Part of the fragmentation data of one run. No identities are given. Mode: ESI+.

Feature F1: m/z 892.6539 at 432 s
  265.1580/73
  311.1581/76
  327.2211/92
  427.2079/120
  491.3452/76
  492.3462/76
  565.3550/76
  635.3125/85
  638.4235/101
  639.4171/101
  641.4410/89
  875.6305/123
  876.6346/89
  892.6522/999

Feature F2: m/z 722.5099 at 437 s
  111.9869/196
  141.1162/175
  184.1256/169
  223.1295/162
  249.1500/155
  323.2231/155
  365.2664/182
  391.9375/203
  407.3200/175
  506.3516/169
  555.3499/189
  718.5643/196
  720.4708/243
  722.5084/999

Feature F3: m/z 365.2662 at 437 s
  105.0386/87
  146.9988/94
  155.1067/87
  207.1010/75
  213.0260/94
  217.8621/75
  243.1014/118
  244.1007/75
  299.1923/94
  317.1851/94
  347.2033/83
  348.3157/79
  362.7951/79
  365.2655/999

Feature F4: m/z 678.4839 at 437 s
  171.0094/86
  205.0657/89
  308.2853/74
  321.1103/77
  323.2565/86
  337.1038/486
  338.1032/108
  365.1369/532
  365.2634/138
  366.1402/114
  674.5423/95
  675.5424/148
  676.9303/77
  678.4855/999

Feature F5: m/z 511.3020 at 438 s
  95.0846/81
  121.1062/77
  143.1092/104
  159.1073/77
  237.2196/158
  247.0672/87
  255.2290/91
  257.0615/101
  261.1391/91
  364.7217/87
  377.8129/87
  398.2763/135
  403.1931/84
  511.3039/999

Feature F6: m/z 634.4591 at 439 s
  137.9734/130
  186.0842/135
  246.1023/125
  271.2835/195
  283.2538/130
  308.1490/160
  310.1418/135
  384.1881/160
  401.4142/135
  415.2559/135
  626.8311/125
  631.5008/240
  632.4320/155
  634.4540/999

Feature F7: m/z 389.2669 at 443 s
  107.0699/78
  133.0838/310
  139.0476/82
  140.9816/78
  145.1244/78
  149.0600/85
  151.0964/124
  155.1860/88
  183.0641/95
  195.1216/278
  251.0433/108
  339.2977/85
  371.2940/78
  389.2662/999

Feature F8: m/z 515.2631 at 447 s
  123.0771/17
  142.9375/58
  144.9473/19
  213.1510/17
  227.1259/39
  245.1361/26
  391.2935/21
  411.3127/31
  481.3462/24
  482.3536/19
  496.3435/19
  512.3484/24
  513.3171/97
  515.2615/999

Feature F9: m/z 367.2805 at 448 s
  100.9644/26
  164.9994/26
  167.0414/28
  178.9924/28
  189.0098/31
  243.8710/30
  244.0977/32
  285.6837/34
  305.2747/42
  325.1657/55
  326.1757/28
  343.1740/28
  365.1362/999
  367.2818/195

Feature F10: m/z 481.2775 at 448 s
  139.1086/54
  149.0591/222
  171.1016/91
  203.1794/54
  245.1369/75
  251.0431/57
  281.2490/84
  282.2638/136
  310.2822/54
  393.7112/54
  412.3318/52
  457.7635/54
  479.3355/188
  481.2740/999

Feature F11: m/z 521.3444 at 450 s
  139.1109/37
  165.0836/38
  177.0928/48
  209.0859/40
  219.2113/40
  223.1740/43
  246.1429/47
  299.2542/38
  303.1883/42
  368.3458/45
  479.3124/42
  482.3297/38
  519.3646/43
  521.3428/999

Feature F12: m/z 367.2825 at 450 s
  103.0771/31
  124.9659/30
  128.9764/30
  155.1389/31
  157.9577/33
  160.9708/30
  183.0990/29
  243.0946/45
  319.1804/29
  324.1532/33
  328.1680/38
  364.0953/30
  365.1354/999
  367.2808/185

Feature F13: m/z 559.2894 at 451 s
  142.9357/64
  151.0305/31
  239.0896/29
  303.2275/21
  309.2794/79
  310.2867/44
  320.9216/21
  337.1914/24
  367.2705/29
  439.3381/48
  455.3378/34
  479.3546/32
  556.4144/27
  559.2886/999

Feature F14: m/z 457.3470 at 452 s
  105.0356/54
  139.0734/50
  149.1322/85
  175.0079/54
  326.2906/50
  413.1877/172
  414.1894/121
  429.8024/65
  439.3503/67
  455.1838/69
  455.2758/63
  455.3194/75
  455.3448/67
  457.3491/999

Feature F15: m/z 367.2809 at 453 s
  98.9604/22
  98.9782/21
  105.0345/23
  129.0826/22
  135.1109/20
  138.9796/23
  140.9945/34
  196.0718/25
  201.0310/23
  217.0391/31
  237.2220/20
  301.2284/24
  365.1348/999
  367.2812/375

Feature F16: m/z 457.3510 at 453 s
  141.1152/87
  157.0840/77
  187.1545/105
  201.1156/91
  263.1674/77
  263.2287/77
  337.0269/77
  382.3018/77
  386.8836/80
  396.3787/84
  414.1759/98
  440.3533/80
  455.3053/119
  457.3512/999

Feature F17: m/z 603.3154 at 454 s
  109.0978/31
  142.9396/52
  151.0323/42
  196.0634/33
  239.0815/30
  303.2310/28
  307.1926/32
  345.2077/27
  483.3652/71
  484.3640/32
  499.3602/55
  523.3504/38
  601.4030/43
  603.3153/999

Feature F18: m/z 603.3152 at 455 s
  107.0095/14
  142.9389/28
  151.0356/19
  195.0596/26
  237.0684/18
  239.0841/22
  243.1197/18
  265.1031/33
  287.1489/17
  483.3666/71
  484.3668/19
  499.3522/22
  523.3485/21
  603.3157/999

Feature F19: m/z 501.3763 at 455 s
  162.8532/61
  209.9436/59
  215.0741/55
  217.9385/57
  227.1240/86
  228.1234/55
  245.1404/86
  303.1815/55
  403.3369/55
  463.3387/71
  469.3462/75
  499.2967/143
  499.3666/102
  501.3749/999

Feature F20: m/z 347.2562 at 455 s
  127.0753/59
  155.1092/46
  159.1194/51
  176.1466/46
  190.1779/54
  213.1828/46
  286.1241/49
  292.1763/51
  299.1992/71
  304.3182/56
  310.2051/51
  313.1362/59
  345.2440/100
  347.2549/999

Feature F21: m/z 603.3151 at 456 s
  107.0114/27
  142.9386/30
  195.0588/33
  237.0670/21
  239.0896/26
  287.1495/22
  308.1527/35
  345.2066/21
  364.2321/21
  435.3022/22
  483.3717/148
  484.3703/24
  523.3591/33
  603.3135/999

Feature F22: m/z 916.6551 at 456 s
  155.9797/120
  250.9138/116
  309.2792/610
  310.2787/163
  321.9308/124
  433.9489/196
  451.9521/130
  453.9541/130
  454.9350/120
  545.9520/188
  565.9639/281
  677.9758/214
  789.9929/430
  916.6521/999

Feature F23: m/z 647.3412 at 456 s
  165.1041/34
  195.0626/57
  239.0826/39
  309.1306/39
  310.1456/34
  337.1021/93
  351.2276/36
  391.2687/37
  435.3101/43
  523.3641/52
  527.3904/302
  528.3881/61
  529.3992/76
  647.3423/999

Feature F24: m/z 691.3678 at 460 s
  195.0549/39
  239.0888/63
  243.1200/39
  391.2796/42
  433.3240/34
  433.3585/53
  571.4153/271
  572.4213/111
  589.4234/36
  590.4376/50
  591.4342/86
  611.4088/54
  611.4761/78
  691.3687/999

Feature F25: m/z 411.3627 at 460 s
  105.0731/60
  107.0883/60
  121.0558/55
  145.1003/81
  235.2049/58
  239.1254/88
  254.0796/58
  289.6799/60
  369.2423/88
  371.1826/58
  393.3611/67
  396.4091/76
  409.1840/65
  411.3609/999

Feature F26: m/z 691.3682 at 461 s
  133.1258/210
  142.9827/185
  265.1840/170
  287.2366/185
  309.2176/175
  337.1994/215
  483.5313/300
  527.5558/170
  567.5713/155
  571.5965/999
  572.5985/570
  590.6113/185
  611.6649/280
  689.6801/175

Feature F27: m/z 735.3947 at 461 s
  131.0560/234
  134.9827/252
  142.9831/459
  309.2216/396
  309.3777/423
  337.2130/342
  527.5638/270
  571.6168/270
  615.6388/999
  616.6417/711
  633.6442/441
  634.6621/738
  635.6598/504
  732.8495/243

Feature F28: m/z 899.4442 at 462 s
  105.0659/269
  111.0784/215
  177.1469/999
  178.1509/229
  201.1716/191
  377.3162/654
  378.3149/120
  577.4836/601
  578.4857/196
  705.5594/116
  706.5688/118
  777.6631/105
  804.8530/170
  805.8589/133

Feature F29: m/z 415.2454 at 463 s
  91.0526/52
  107.0697/89
  109.0978/54
  110.1033/91
  115.0781/59
  131.0897/61
  153.0754/54
  337.3411/63
  379.3334/54
  396.4157/160
  412.3716/110
  413.2815/127
  413.3614/115
  415.2436/999

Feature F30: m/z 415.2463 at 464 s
  106.0743/39
  107.0728/43
  199.0791/48
  239.0969/48
  281.2277/41
  339.2941/48
  378.4058/75
  395.3048/41
  396.4161/74
  397.4143/59
  399.3310/74
  412.3576/74
  413.3667/100
  415.2466/999

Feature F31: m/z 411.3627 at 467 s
  95.0845/21
  105.0335/83
  107.0488/42
  109.0997/29
  149.0602/275
  150.0624/31
  227.2009/428
  228.2022/114
  343.2082/21
  391.2763/20
  393.3580/21
  396.4215/19
  409.2993/27
  411.3615/999

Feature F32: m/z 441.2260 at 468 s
  140.9910/38
  159.1017/65
  177.1655/42
  183.1044/36
  321.2206/38
  339.2234/57
  381.3031/38
  385.3246/42
  423.3216/43
  424.3957/38
  425.3574/49
  438.3260/43
  439.3394/215
  441.2241/999

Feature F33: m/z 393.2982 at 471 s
  107.0711/63
  109.0998/85
  119.0688/56
  135.1154/56
  143.0882/83
  145.0997/80
  149.0262/78
  171.0977/66
  195.1227/61
  227.2081/61
  275.1815/63
  350.3112/58
  391.2775/241
  393.2965/999

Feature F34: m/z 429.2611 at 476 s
  95.0865/146
  109.1040/95
  171.1197/102
  186.1493/102
  189.1290/98
  201.1578/131
  329.2873/146
  393.3519/266
  395.3669/310
  396.3697/102
  413.3764/962
  414.3805/171
  427.3520/113
  429.2599/999

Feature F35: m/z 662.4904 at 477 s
  145.1315/79
  151.0915/94
  151.1110/90
  197.1340/79
  326.3154/83
  333.3006/79
  349.2004/83
  364.0686/83
  364.2090/79
  435.2482/83
  579.4713/133
  658.5370/115
  659.5336/224
  662.4863/999

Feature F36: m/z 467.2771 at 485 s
  124.0495/23
  149.0603/21
  155.0373/23
  156.1335/22
  177.0885/52
  191.1827/23
  221.1999/23
  249.1938/23
  335.2295/23
  353.6799/21
  399.1266/23
  419.3217/22
  465.3617/33
  467.2771/999

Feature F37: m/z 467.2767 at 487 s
  107.0493/67
  109.1040/64
  143.1096/83
  209.0797/99
  209.1117/67
  210.0877/67
  224.1583/69
  239.1399/69
  246.8015/64
  253.2183/67
  309.1516/77
  341.2085/64
  465.3715/146
  467.2770/999

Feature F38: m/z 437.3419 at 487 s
  119.0840/42
  141.0927/70
  145.1026/63
  175.1450/50
  185.1279/46
  187.1497/79
  199.1436/53
  211.1495/67
  263.2350/54
  264.2392/46
  269.1588/48
  404.3116/53
  435.3490/81
  437.3405/999

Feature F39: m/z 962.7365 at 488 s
  115.1057/95
  173.1474/91
  192.1517/87
  231.1914/151
  299.7633/87
  505.3661/95
  511.2717/91
  529.2570/151
  577.2047/95
  601.5522/91
  623.3244/91
  946.7213/127
  959.6776/99
  962.7349/999

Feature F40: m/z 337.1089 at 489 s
  95.0845/47
  121.0995/50
  128.9853/40
  135.0831/42
  163.1450/44
  167.1096/42
  177.1299/49
  181.1186/39
  207.2111/44
  219.1817/42
  243.0887/44
  317.2780/71
  335.2955/124
  337.1046/999

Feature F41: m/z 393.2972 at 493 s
  133.1006/82
  179.0826/69
  205.0172/76
  205.1909/79
  213.1608/69
  254.1589/79
  255.1933/76
  265.2130/76
  307.2177/79
  337.0742/69
  349.2720/89
  355.3384/82
  377.2369/76
  393.2971/999

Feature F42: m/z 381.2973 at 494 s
  105.0722/29
  119.0853/26
  123.0792/27
  131.0851/43
  144.0948/29
  150.0302/25
  159.1205/27
  191.1746/30
  209.1060/30
  243.2170/28
  285.2300/33
  350.2742/26
  357.1927/29
  381.2971/999

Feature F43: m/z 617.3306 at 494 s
  142.9397/41
  151.0320/42
  221.0774/41
  239.0877/40
  283.2537/42
  381.2878/41
  453.3516/40
  469.3392/29
  494.3694/30
  497.3790/76
  513.3642/46
  537.3785/59
  579.4477/32
  617.3298/999

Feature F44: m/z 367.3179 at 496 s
  101.0562/26
  123.0858/28
  153.1318/29
  193.1480/26
  241.2323/23
  243.0997/74
  293.1217/26
  304.2798/25
  304.7516/30
  322.7619/26
  332.2109/26
  347.3290/25
  365.1344/999
  365.2381/25

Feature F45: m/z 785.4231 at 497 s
  105.0329/55
  107.0450/51
  279.1737/51
  311.2260/51
  363.1735/51
  363.2531/51
  365.1349/999
  366.1406/328
  425.3979/53
  443.2762/751
  444.2773/252
  445.2852/95
  519.3419/51
  783.6169/70

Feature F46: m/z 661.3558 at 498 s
  99.0473/50
  142.9350/57
  193.0544/46
  239.0872/94
  287.1498/53
  367.2737/50
  501.8463/50
  541.4067/200
  542.4135/167
  557.3990/59
  581.3948/61
  658.4330/53
  659.4719/55
  661.3564/999

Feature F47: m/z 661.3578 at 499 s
  142.9362/22
  195.0572/25
  237.0719/22
  239.0878/38
  265.1018/43
  287.1423/28
  470.3599/23
  497.3704/25
  541.4060/184
  542.4106/153
  557.4042/42
  581.4059/35
  582.3997/35
  661.3547/999

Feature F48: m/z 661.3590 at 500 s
  107.0883/38
  123.1144/59
  142.9383/49
  178.0914/35
  239.0810/53
  309.1327/38
  387.2392/45
  493.3458/43
  541.4124/235
  542.4094/98
  581.4099/42
  623.5443/38
  658.4620/36
  661.3575/999

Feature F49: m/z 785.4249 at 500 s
  134.1118/28
  142.1194/28
  257.0357/28
  365.1343/999
  366.1385/241
  367.1393/81
  443.2769/570
  444.2805/135
  445.2816/75
  687.5341/45
  691.4941/131
  692.5211/36
  698.9166/30
  748.5671/29

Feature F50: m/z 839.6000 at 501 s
  107.0883/77
  123.1145/57
  269.2469/62
  315.2367/64
  419.3118/999
  420.3144/240
  421.3185/109
  437.3166/67
  443.2757/680
  444.2805/158
  445.2871/89
  705.3696/59
  836.5825/104
  837.4590/109

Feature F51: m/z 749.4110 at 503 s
  173.1476/73
  231.1937/70
  283.1147/65
  298.7388/50
  309.2689/51
  337.1009/50
  365.1406/61
  629.4614/257
  630.4568/82
  631.4717/50
  648.4738/75
  649.4711/94
  746.6436/43
  749.4079/999

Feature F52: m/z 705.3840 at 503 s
  139.0756/41
  158.9939/34
  167.1106/37
  188.1077/37
  195.0568/40
  239.0814/36
  281.2409/36
  365.1378/275
  366.1441/93
  585.4338/195
  586.4367/130
  604.4445/49
  626.5174/44
  705.3813/999

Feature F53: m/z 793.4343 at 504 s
  142.9384/70
  183.1043/44
  239.0814/42
  483.3955/45
  673.4817/225
  674.4831/142
  675.4867/78
  689.4791/58
  691.5029/50
  692.4982/95
  693.5126/105
  789.5768/50
  791.5563/52
  793.4325/999

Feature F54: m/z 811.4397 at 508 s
  95.0457/29
  149.0564/29
  157.1140/28
  365.1361/999
  366.1378/372
  366.3322/32
  367.1390/61
  413.2566/42
  469.2919/740
  470.2939/210
  471.3072/67
  501.3570/29
  504.3444/31
  808.2214/33

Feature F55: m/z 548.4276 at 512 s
  115.1115/170
  173.1539/284
  174.1581/110
  175.1305/130
  244.1752/110
  270.2810/97
  330.2389/100
  539.4983/110
  539.9091/976
  540.4147/454
  540.9125/207
  542.3928/187
  542.8889/267
  548.4254/999

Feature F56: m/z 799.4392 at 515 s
  112.0795/27
  187.0347/31
  201.1549/30
  223.8784/32
  257.2367/28
  315.8264/34
  329.1868/29
  363.9737/28
  365.1353/999
  365.1892/78
  366.1371/291
  367.1424/37
  457.2903/462
  458.2934/175

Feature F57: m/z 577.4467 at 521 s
  115.1128/133
  269.7158/175
  328.2567/112
  445.3075/97
  560.4986/119
  561.4971/97
  568.9366/625
  569.4340/201
  569.9365/155
  571.4129/177
  571.9167/95
  575.4465/141
  575.4844/150
  577.4464/999

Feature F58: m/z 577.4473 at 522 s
  115.1135/146
  117.0905/173
  173.1528/337
  231.1918/146
  269.7212/150
  270.2136/97
  298.7341/134
  560.4996/112
  568.9329/587
  569.4320/429
  569.9321/264
  571.4133/187
  571.9120/272
  577.4460/999

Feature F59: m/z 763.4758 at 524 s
  117.0918/34
  157.1141/36
  165.9329/37
  176.9894/39
  233.1815/40
  353.2988/39
  363.9398/36
  365.1358/999
  366.1371/193
  367.1519/39
  421.3287/895
  422.3298/391
  423.3371/101
  592.4851/54

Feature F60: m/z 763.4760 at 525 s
  117.0918/40
  174.1150/47
  234.0658/42
  241.2292/42
  243.1054/47
  365.1367/663
  366.1371/341
  421.3280/999
  422.1605/43
  422.3323/410
  423.3332/55
  546.4636/40
  761.4892/47
  761.5515/42

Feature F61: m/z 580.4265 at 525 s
  117.0917/122
  173.1536/213
  231.1939/126
  385.8087/112
  543.3898/114
  568.9311/284
  569.4324/269
  569.9335/166
  571.4046/209
  571.9136/159
  577.4467/468
  577.9508/410
  578.4531/642
  580.4260/999

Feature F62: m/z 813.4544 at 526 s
  107.0863/51
  124.0938/51
  198.0451/45
  214.1360/47
  216.0519/47
  251.1689/51
  365.1352/999
  366.0289/47
  366.1377/366
  367.1363/112
  409.3348/66
  421.3314/47
  471.3101/705
  472.3130/195

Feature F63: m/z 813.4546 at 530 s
  142.9955/21
  193.8949/21
  255.2291/41
  357.3052/23
  364.8810/28
  365.1353/999
  366.1400/265
  367.1397/27
  369.3537/22
  471.3073/487
  472.3093/193
  473.3219/82
  482.2027/22
  810.6673/66

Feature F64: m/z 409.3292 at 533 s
  123.1189/31
  153.0014/24
  195.1226/46
  217.1962/25
  224.1999/24
  253.1518/38
  289.2942/32
  363.3026/22
  366.1354/26
  366.3371/22
  367.1482/26
  389.3337/25
  407.3608/42
  409.3290/999

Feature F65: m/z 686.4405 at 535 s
  180.0872/51
  301.2040/44
  327.0799/66
  328.0822/98
  367.3616/45
  384.1473/88
  385.1459/47
  440.2062/49
  441.2104/51
  497.2588/49
  665.4572/131
  666.4647/84
  683.5184/45
  686.4399/999

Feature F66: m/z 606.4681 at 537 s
  115.1106/73
  117.0889/60
  173.1541/146
  231.1980/57
  233.1763/56
  243.1799/47
  298.7417/43
  597.9512/320
  598.4542/224
  598.9513/64
  599.4742/61
  600.4295/87
  600.9280/58
  606.4658/999

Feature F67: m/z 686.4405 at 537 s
  105.0752/34
  140.1140/29
  197.1340/44
  251.0429/31
  383.1430/35
  442.2083/34
  453.3101/43
  472.8478/31
  497.2781/29
  498.3340/29
  665.4611/35
  666.4578/99
  683.4981/43
  686.4373/999

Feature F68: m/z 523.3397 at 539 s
  121.1018/37
  135.1165/40
  165.0785/33
  171.1472/39
  237.2176/33
  270.2888/40
  296.2690/39
  327.2033/35
  337.3008/35
  373.7040/48
  393.3441/35
  457.3167/36
  485.3207/61
  523.3372/999

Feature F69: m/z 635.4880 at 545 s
  115.1092/80
  117.0900/97
  173.1544/124
  174.1538/93
  231.1936/102
  269.7161/65
  283.2638/117
  626.9707/193
  627.9766/88
  629.9517/89
  630.4529/73
  633.4240/85
  633.5001/72
  635.4881/999

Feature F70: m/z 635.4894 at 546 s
  115.1128/69
  173.1544/78
  175.1377/84
  241.2203/63
  269.7204/67
  283.2636/171
  284.2679/51
  626.9756/152
  627.4721/209
  629.4547/162
  629.9556/73
  630.4477/53
  633.4988/52
  635.4899/999

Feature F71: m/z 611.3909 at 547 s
  133.0856/85
  136.1158/89
  141.1148/89
  150.0667/89
  159.1444/93
  175.1109/105
  309.2828/159
  319.2351/93
  325.2352/97
  340.2542/101
  529.4111/101
  609.4395/89
  609.5052/101
  611.3911/999

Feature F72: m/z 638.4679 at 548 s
  115.1124/88
  117.0898/114
  173.1535/208
  231.1953/62
  429.2818/54
  626.9743/215
  627.4704/144
  627.9807/76
  629.4462/73
  629.9518/77
  635.4869/707
  635.9897/834
  636.4918/389
  638.4703/999

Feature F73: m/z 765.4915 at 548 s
  161.0994/41
  167.0078/44
  255.2284/46
  365.1358/999
  366.1404/254
  367.1398/54
  423.3435/688
  424.3512/245
  425.3417/135
  643.4482/80
  644.4711/60
  763.4227/167
  763.5528/61
  763.6211/56

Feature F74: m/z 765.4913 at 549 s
  135.1179/49
  263.2287/47
  283.2603/87
  337.1051/49
  365.1352/999
  366.1409/344
  423.3430/900
  423.7924/51
  424.3485/178
  425.3607/63
  511.3563/87
  643.4757/81
  762.5692/61
  763.4200/253

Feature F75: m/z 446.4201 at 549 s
  125.1304/57
  137.1246/54
  163.1299/113
  167.0336/57
  177.0899/48
  195.1069/48
  265.2502/78
  307.2876/48
  309.2780/999
  310.2834/370
  324.3180/63
  329.8091/48
  367.3123/57
  429.3736/57

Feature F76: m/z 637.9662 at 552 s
  115.1122/68
  117.0939/61
  173.1529/221
  231.1921/56
  233.1778/73
  467.3228/78
  626.9778/132
  627.4758/61
  629.4455/56
  629.9622/58
  635.4861/798
  635.9896/999
  636.1753/56
  637.9667/806

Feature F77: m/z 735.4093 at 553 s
  107.0864/78
  175.9435/69
  177.1112/69
  255.2376/117
  283.2616/72
  285.2033/69
  294.2090/69
  305.2694/93
  321.2173/75
  367.2944/126
  425.3495/72
  700.5693/78
  733.5012/93
  735.4084/999

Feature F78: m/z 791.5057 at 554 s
  105.0345/69
  175.9488/75
  177.1245/85
  211.2046/75
  295.2741/75
  353.3027/75
  365.1343/999
  366.1376/429
  449.3578/721
  450.3607/241
  451.3547/112
  505.4083/69
  562.4627/69
  789.5614/109

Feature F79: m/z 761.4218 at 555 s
  127.1118/88
  131.0897/88
  147.1122/91
  283.2581/158
  296.2607/95
  297.2557/91
  305.2405/127
  365.1527/91
  381.1001/113
  393.2928/130
  449.3516/264
  758.5665/109
  759.5695/172
  761.4239/999

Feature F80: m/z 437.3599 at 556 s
  81.0019/78
  105.0753/78
  125.1015/67
  147.1146/67
  195.1180/81
  198.1013/81
  216.9181/74
  227.1993/67
  239.1554/78
  261.0460/67
  265.2197/67
  285.2771/88
  403.3968/71
  437.3610/999

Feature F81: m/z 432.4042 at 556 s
  107.9688/73
  166.0892/65
  203.0887/71
  211.2094/116
  235.2386/102
  273.2785/76
  282.2725/73
  297.1391/71
  297.2794/999
  298.2786/203
  329.0079/65
  393.2890/82
  415.1508/65
  415.3743/141

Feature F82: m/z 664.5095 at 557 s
  117.0925/54
  233.1748/69
  269.2480/88
  270.2541/57
  655.9929/110
  656.4960/62
  656.9927/89
  657.4989/72
  658.9723/72
  661.4611/67
  662.5297/100
  662.5975/120
  662.9882/70
  664.5056/999

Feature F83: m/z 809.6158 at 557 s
  115.1102/131
  117.0887/282
  173.1545/278
  175.1270/134
  231.1988/134
  283.2642/231
  337.1060/691
  365.1356/506
  499.3392/349
  500.3442/218
  791.5521/131
  806.5857/124
  806.6617/164
  809.6072/999

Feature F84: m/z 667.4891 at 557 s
  115.1139/95
  117.0920/106
  173.1566/148
  272.1972/82
  298.7435/85
  655.9983/61
  656.4984/118
  658.4714/68
  664.5075/934
  664.6864/58
  665.0116/999
  665.1866/56
  665.5136/470
  667.4896/781

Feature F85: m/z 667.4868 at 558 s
  115.1111/73
  117.0902/70
  173.1550/147
  175.1367/53
  231.1897/68
  233.1716/44
  327.7611/53
  655.9998/173
  656.4953/115
  657.0034/47
  664.5072/999
  665.0087/768
  665.5129/546
  667.4900/752

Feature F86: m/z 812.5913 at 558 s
  115.1110/72
  117.0924/78
  173.1533/148
  175.1287/109
  337.1053/639
  338.1067/142
  365.1394/154
  499.3390/713
  500.3397/224
  808.6838/95
  809.6172/665
  810.1151/999
  810.6199/445
  812.5902/546

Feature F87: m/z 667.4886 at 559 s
  115.1134/79
  117.0929/62
  173.1540/118
  175.1333/40
  231.1959/49
  233.1794/64
  291.2178/86
  463.3724/45
  655.9929/197
  656.4944/139
  664.5098/982
  665.0106/999
  665.5129/457
  667.4890/823

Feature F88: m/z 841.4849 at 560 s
  261.9691/48
  337.1028/81
  342.9117/57
  365.1358/999
  366.1393/171
  499.3369/599
  500.3421/235
  501.3534/68
  519.3658/48
  525.3499/72
  526.3539/64
  838.3804/50
  839.5431/50
  839.7225/66

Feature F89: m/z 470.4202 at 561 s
  91.0546/97
  95.0844/151
  133.0160/97
  139.1251/90
  145.1207/151
  163.1319/415
  183.1719/97
  207.2146/119
  273.2540/115
  291.2659/516
  335.2932/999
  336.2936/180
  337.3030/108
  453.3816/105

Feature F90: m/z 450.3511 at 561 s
  105.0355/340
  121.0298/63
  147.1268/61
  150.0206/63
  177.0920/811
  178.0943/66
  230.1312/66
  257.2563/63
  259.2055/69
  311.2953/999
  312.2972/199
  366.1362/66
  434.2415/72
  450.3562/127

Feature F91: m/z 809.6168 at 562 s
  115.1121/98
  116.1138/60
  117.0908/125
  173.1549/140
  231.1943/104
  233.1749/62
  281.2481/78
  283.2661/185
  284.2630/69
  289.2440/62
  429.2922/46
  499.3380/209
  806.6667/85
  809.6134/999

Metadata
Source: Homo sapiens
Mass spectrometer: maXis
Preparation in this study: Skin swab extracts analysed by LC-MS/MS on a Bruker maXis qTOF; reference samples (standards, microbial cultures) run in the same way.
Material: skin swab
Project: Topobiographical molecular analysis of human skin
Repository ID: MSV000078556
